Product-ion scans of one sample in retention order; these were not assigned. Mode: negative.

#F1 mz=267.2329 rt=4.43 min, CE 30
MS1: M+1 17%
mz,intensity
267.2330,100
253.1139,1

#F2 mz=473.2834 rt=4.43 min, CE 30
mz,intensity
473.2827,100
59.0137,25
143.0728,6
59.0219,6
390.9696,6
427.9446,5

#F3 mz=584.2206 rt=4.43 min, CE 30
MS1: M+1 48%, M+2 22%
mz,intensity
61.9883,100
214.9545,8
118.7486,7
82.4755,7
100.5378,7

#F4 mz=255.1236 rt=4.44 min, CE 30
mz,intensity
255.2329,100
255.2008,4
255.1617,1
255.3032,1
255.2870,1

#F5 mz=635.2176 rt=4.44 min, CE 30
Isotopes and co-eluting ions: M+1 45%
mz,intensity
112.9856,100
68.9960,22
215.2460,6
231.0392,6

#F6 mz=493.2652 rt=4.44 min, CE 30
mz,intensity
297.2796,100
196.0383,11
219.0503,7
61.9884,6
298.2861,6
220.0536,5
297.3216,4
208.8973,4

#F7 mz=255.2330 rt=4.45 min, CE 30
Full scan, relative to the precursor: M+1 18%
mz,intensity
255.2329,100
255.2006,4
255.3040,1
255.1618,1

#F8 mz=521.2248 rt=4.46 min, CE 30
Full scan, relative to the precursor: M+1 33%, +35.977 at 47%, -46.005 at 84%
mz,intensity
503.2146,100
361.1331,41
384.8297,11
129.1386,10
504.2202,9
461.0986,9
168.9660,8

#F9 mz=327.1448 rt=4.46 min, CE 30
mz,intensity
59.0139,100
113.0607,49
217.2423,47

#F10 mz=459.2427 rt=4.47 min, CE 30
mz,intensity
359.1540,100
299.1514,31
59.0139,28
61.9885,10
140.0608,10
348.8676,9
396.4732,9
84.9652,8

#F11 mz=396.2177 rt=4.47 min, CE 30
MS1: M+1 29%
mz,intensity
396.2180,100
61.9883,1

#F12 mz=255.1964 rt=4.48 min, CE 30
mz,intensity
255.2329,100
255.2018,4
255.1618,1
255.3033,1

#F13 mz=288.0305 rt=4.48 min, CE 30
mz,intensity
59.0138,100
227.9724,15
203.9737,8
228.9806,5
185.9629,4
170.9196,3
233.9540,3

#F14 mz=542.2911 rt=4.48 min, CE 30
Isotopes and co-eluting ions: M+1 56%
mz,intensity
542.2886,100
61.9887,28
261.0299,19
134.0776,18
159.0066,17

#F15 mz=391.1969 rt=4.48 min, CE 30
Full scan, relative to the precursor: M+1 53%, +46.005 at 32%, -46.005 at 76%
mz,intensity
59.0137,100
113.0606,22
87.0087,22
175.1863,22

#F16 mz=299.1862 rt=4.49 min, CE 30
mz,intensity
299.1897,100
59.0140,98
217.0029,61
57.0346,36
130.0424,34
60.0397,33
97.0662,32
78.0027,30
112.9370,30

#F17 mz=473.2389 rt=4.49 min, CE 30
mz,intensity
59.0139,100
87.0090,40
206.8758,27

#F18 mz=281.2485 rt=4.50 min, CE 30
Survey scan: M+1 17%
mz,intensity
281.2487,100
281.1828,1
281.3304,1
281.1407,1

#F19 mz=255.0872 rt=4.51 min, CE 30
mz,intensity
255.2328,100
255.2017,3
255.1616,1
255.3036,1

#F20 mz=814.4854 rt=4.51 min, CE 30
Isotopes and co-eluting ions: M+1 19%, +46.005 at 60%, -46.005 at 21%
mz,intensity
269.2497,100
356.3596,36
201.5137,32
86.3682,32
160.6779,31
318.6505,31
243.4920,28
140.3387,27

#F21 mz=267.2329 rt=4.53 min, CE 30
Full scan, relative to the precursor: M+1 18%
mz,intensity
267.2330,100
267.1574,1
267.2931,1
267.3079,1

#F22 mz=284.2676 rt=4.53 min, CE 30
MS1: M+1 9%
mz,intensity
284.2673,100
87.0092,9
59.0139,8
113.0338,6
51.9762,6
170.9888,6
267.1571,5
61.8949,5

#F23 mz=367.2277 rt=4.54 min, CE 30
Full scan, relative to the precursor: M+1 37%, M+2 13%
mz,intensity
367.2280,100
60.0379,5

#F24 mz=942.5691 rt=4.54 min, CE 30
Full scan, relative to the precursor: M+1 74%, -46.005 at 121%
mz,intensity
295.2661,100
209.0432,27
186.7499,24
152.4319,24

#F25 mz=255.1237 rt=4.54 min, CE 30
mz,intensity
255.2329,100
255.2012,4
255.1615,1

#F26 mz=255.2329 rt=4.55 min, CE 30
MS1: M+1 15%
mz,intensity
255.2329,100
255.2006,4
255.1619,1
255.3028,1
255.2870,1

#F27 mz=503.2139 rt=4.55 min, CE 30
mz,intensity
503.2128,100
59.0139,68
95.0001,18
125.0619,18
164.1612,17

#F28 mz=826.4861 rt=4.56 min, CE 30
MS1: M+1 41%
mz,intensity
281.2488,100
175.8229,67
211.9485,49
187.8978,44

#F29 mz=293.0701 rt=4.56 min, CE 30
mz,intensity
293.0720,100
193.1606,64
249.1855,38
96.6544,28
58.5553,24
129.4716,24

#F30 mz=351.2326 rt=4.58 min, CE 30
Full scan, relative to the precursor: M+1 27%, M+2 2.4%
mz,intensity
351.2330,100
59.0136,3
269.2433,3

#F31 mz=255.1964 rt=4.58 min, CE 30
mz,intensity
255.2329,100
255.2009,4
255.1620,1
255.3038,1
255.2867,1

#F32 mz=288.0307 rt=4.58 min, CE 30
mz,intensity
59.0138,100
227.9730,17
203.9734,11
228.9801,5
185.9636,5
250.3154,3

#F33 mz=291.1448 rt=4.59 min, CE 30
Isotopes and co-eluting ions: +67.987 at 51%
mz,intensity
291.1468,100
284.4135,91
75.2967,82
134.4678,71
181.7604,69

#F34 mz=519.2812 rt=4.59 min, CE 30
mz,intensity
59.0139,100
97.0660,57
87.0089,54
396.7568,44

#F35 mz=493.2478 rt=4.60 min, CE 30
mz,intensity
59.0138,100
297.2814,89
173.0905,30

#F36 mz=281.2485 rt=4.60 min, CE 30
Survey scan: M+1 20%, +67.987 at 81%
mz,intensity
281.2487,100
281.1826,1
281.1405,1
281.3129,1
281.3292,1

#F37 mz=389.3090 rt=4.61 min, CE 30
mz,intensity
59.0138,100
87.0086,7
108.1133,4
74.0669,4

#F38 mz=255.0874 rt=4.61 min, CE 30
mz,intensity
255.2329,100
255.2005,4
255.3038,1
255.1629,1

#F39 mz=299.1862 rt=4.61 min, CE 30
mz,intensity
299.1884,100
217.0035,88
59.0138,60
87.0089,38
202.1463,26

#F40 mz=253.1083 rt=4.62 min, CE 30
mz,intensity
209.1547,100
144.1090,21
89.9303,18
64.0506,17

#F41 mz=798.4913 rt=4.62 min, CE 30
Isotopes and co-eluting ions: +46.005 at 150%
mz,intensity
269.2509,100
798.4885,57
267.2341,48
739.6894,41
299.1213,38

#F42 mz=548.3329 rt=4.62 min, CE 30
mz,intensity
466.3301,100
323.2923,15
466.7037,15
533.4247,13
251.1171,12

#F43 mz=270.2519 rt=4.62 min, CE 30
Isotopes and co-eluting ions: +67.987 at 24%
mz,intensity
270.2493,100
106.8775,14
57.0347,13
165.0610,12

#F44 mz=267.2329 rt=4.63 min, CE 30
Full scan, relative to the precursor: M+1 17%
mz,intensity
267.2330,100
267.3080,1
267.1577,1
267.2931,1

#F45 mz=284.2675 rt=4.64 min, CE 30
mz,intensity
284.2675,100
59.0140,12
65.9579,7
118.0734,7
137.9077,6

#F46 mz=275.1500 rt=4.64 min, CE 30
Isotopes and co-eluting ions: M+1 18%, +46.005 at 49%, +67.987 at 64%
mz,intensity
275.1520,100
59.0139,95
145.0501,31
158.0462,30
68.0784,28
69.0467,28

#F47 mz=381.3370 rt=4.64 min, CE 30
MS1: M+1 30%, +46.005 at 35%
mz,intensity
381.3400,100
217.0040,11
57.9910,9
202.0198,7

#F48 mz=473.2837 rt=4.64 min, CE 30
mz,intensity
473.2823,100
59.0139,34
87.0086,9
72.3666,8
63.2144,8
270.6848,8
125.6703,7
68.1607,7

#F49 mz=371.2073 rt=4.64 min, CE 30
mz,intensity
59.0139,100
87.0089,82
371.2113,53
76.9330,43
341.1788,40
128.1187,38
129.9025,37

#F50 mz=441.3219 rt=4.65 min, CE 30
mz,intensity
59.0139,100
170.8840,31
441.3215,26
124.0819,26
129.9186,25

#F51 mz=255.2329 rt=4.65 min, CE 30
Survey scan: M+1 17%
mz,intensity
255.2329,100
255.2009,4
255.1617,1
255.3034,1
255.2870,1

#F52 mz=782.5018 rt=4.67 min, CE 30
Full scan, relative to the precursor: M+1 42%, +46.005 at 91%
mz,intensity
782.5020,100
250.2573,9
183.9898,8

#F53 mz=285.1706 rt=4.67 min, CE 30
mz,intensity
59.0139,100
285.1710,50

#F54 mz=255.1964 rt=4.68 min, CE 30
mz,intensity
255.2328,100
255.2012,4
255.3036,1
255.1619,1

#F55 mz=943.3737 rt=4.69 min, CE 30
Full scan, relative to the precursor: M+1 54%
mz,intensity
943.3713,100
295.2652,14
901.3700,6
296.2665,5
513.1700,5
141.0171,4
231.2328,4
647.0373,4
896.7697,4

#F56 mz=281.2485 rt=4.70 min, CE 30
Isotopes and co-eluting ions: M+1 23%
mz,intensity
281.2487,100
281.1830,1
281.3301,1
281.1410,1

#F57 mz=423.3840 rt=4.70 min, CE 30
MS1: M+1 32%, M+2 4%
mz,intensity
423.3852,100
59.0138,3
90.8652,2
61.9880,2

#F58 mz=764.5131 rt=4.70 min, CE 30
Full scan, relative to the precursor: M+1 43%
mz,intensity
764.5142,100
84.9468,6
90.5062,1
310.8854,1

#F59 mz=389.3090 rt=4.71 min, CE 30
mz,intensity
59.0138,100
87.0089,8
57.0348,5
80.9808,4

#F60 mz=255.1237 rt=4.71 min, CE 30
mz,intensity
255.2329,100
255.2007,4
255.1617,1
255.3032,1
255.2869,1

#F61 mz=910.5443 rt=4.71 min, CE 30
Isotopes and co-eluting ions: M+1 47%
mz,intensity
281.2487,100
836.5088,75
111.0451,40
347.1880,28
506.3255,21
777.3234,15
155.0361,13

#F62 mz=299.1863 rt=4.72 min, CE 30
mz,intensity
217.0040,100
299.1892,98
59.0139,80
87.0089,79
184.0751,29
113.0609,29
81.0737,26
131.0981,26

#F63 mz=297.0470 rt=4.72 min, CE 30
mz,intensity
297.0496,100
215.0944,62
227.0034,57

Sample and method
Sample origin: Caenorhabditis elegans
MS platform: Thermo Orbitrap ID-X Tribrid
Time: day 1 adult
Medium: NGM plates with OP50, 51 mM NaCl
Method: negative mode lipidomics, C18
Material: whole worms (day 1 adults)
Genotype: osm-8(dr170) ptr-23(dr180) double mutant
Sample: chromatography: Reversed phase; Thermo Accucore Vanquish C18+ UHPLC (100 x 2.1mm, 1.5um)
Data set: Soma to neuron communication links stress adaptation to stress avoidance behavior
